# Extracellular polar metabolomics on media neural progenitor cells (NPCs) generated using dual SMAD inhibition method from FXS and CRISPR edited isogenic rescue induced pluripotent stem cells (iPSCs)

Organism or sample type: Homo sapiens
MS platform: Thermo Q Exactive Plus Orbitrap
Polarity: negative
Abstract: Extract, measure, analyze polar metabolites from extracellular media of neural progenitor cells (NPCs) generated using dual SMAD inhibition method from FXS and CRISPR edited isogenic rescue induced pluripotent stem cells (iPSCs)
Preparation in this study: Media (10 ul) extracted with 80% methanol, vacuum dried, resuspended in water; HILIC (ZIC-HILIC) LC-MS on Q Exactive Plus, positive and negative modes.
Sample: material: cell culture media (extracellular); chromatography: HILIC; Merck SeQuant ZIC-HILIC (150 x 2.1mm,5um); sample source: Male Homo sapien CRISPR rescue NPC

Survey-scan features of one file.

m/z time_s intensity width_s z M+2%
142.040 617 9.8e4 7 - -
180.957 617 9.4e4 99 - -
176.082 617 8.7e4 7 - -
137.046 617 8.2e4 7 - -
201.089 617 7.7e4 9 - -
244.084 617 7.7e4 22 - -
185.046 617 7.5e4 9 - -
253.084 617 7.4e4 22 - -
181.050 617 7.0e4 10 - -
103.998 617 6.8e4 17 - -
167.057 617 6.8e4 20 - -
154.940 617 6.1e4 7 - -
130.086 618 6.3e5 14 - -
134.972 618 8.9e4 115 - -
95.009 618 6.5e4 16 - -
102.026 618 6.5e4 9 - -
94.992 619 3.5e5 9 - -
425.081 619 1.3e5 22 1 -
212.937 619 9.7e4 105 - -
235.953 619 6.0e4 6 - -
219.562 621 4.1e5 13 2 -
100.003 621 7.0e4 10 - -
79.956 621 6.2e4 9 - -
313.931 622 9.0e4 124 - -
158.126 622 6.3e4 27 - -
74.992 624 4.3e5 22 - -
201.964 624 1.6e5 13 - -
133.051 625 6.4e5 7 - -
80.964 625 5.7e5 17 - -
190.073 625 2.5e5 45 - -
194.939 625 2.3e5 112 - -
210.078 625 2.2e5 27 - -
228.089 625 1.7e5 13 - -
225.089 625 1.7e5 12 - -
191.057 625 1.6e5 24 - -
172.969 625 1.6e5 29 - -
119.060 625 1.4e5 43 - -
172.949 625 1.2e5 17 - -
229.084 625 1.1e5 28 - -
182.046 625 8.9e4 7 - -
218.068 625 8.7e4 9 - -
217.072 625 8.7e4 20 - -
137.071 625 8.3e4 36 - -
153.030 625 8.1e4 16 - -
179.034 625 7.5e4 60 - -
164.071 625 6.5e4 9 - -
200.972 625 6.5e4 12 - -
134.035 627 7.3e5 29 - -
136.051 627 6.9e5 36 - -
90.008 627 6.3e5 24 - -
162.066 627 3.9e5 30 - -
124.050 627 3.9e5 29 - -
110.035 627 3.6e5 9 - -
160.051 627 3.4e5 23 - -
202.073 627 3.2e5 46 - -
146.035 627 2.6e5 10 - -
177.077 627 2.6e5 9 - -
94.003 627 2.4e5 6 - -
146.071 627 2.4e5 29 - -
116.024 627 2.2e5 10 - -
201.078 627 2.1e5 43 - -
173.082 627 2.0e5 29 - -
164.046 627 2.0e5 10 - -
135.030 627 2.0e5 10 - -
97.039 627 1.9e5 20 - -
114.018 627 1.7e5 50 - -
152.046 627 1.7e5 46 - -
150.030 627 1.7e5 10 - -
123.019 627 1.6e5 46 - -
196.062 627 1.6e5 10 - -
166.061 627 1.5e5 13 - -
178.061 627 1.5e5 13 - -
120.019 627 1.5e5 37 - -
183.067 627 1.5e5 10 - -
134.071 627 1.5e5 10 - -
96.055 627 1.5e5 9 - -
138.030 627 1.5e5 9 - -
176.046 627 1.4e5 35 - -
110.043 627 1.3e5 9 - -
205.073 627 1.3e5 7 - -
140.045 627 1.2e5 26 - -
203.057 627 1.2e5 29 - -
191.093 627 1.2e5 10 - -
165.077 627 1.1e5 20 - -
135.019 627 1.1e5 22 - -
98.035 627 1.0e5 7 - -
137.046 627 1.0e5 6 - -
118.004 627 9.1e4 7 - -
162.030 627 8.5e4 16 - -
170.046 627 8.4e4 29 - -
165.066 627 7.9e4 39 - -
180.077 627 7.3e4 10 - -
221.067 627 6.5e4 13 - -
219.088 627 6.1e4 9 - -
311.902 628 2.2e5 115 - -
174.066 628 1.5e5 14 - -
199.073 628 1.2e5 7 - -
148.961 628 8.3e4 52 - -
126.019 628 6.9e4 12 - -
190.062 628 6.2e4 6 - -
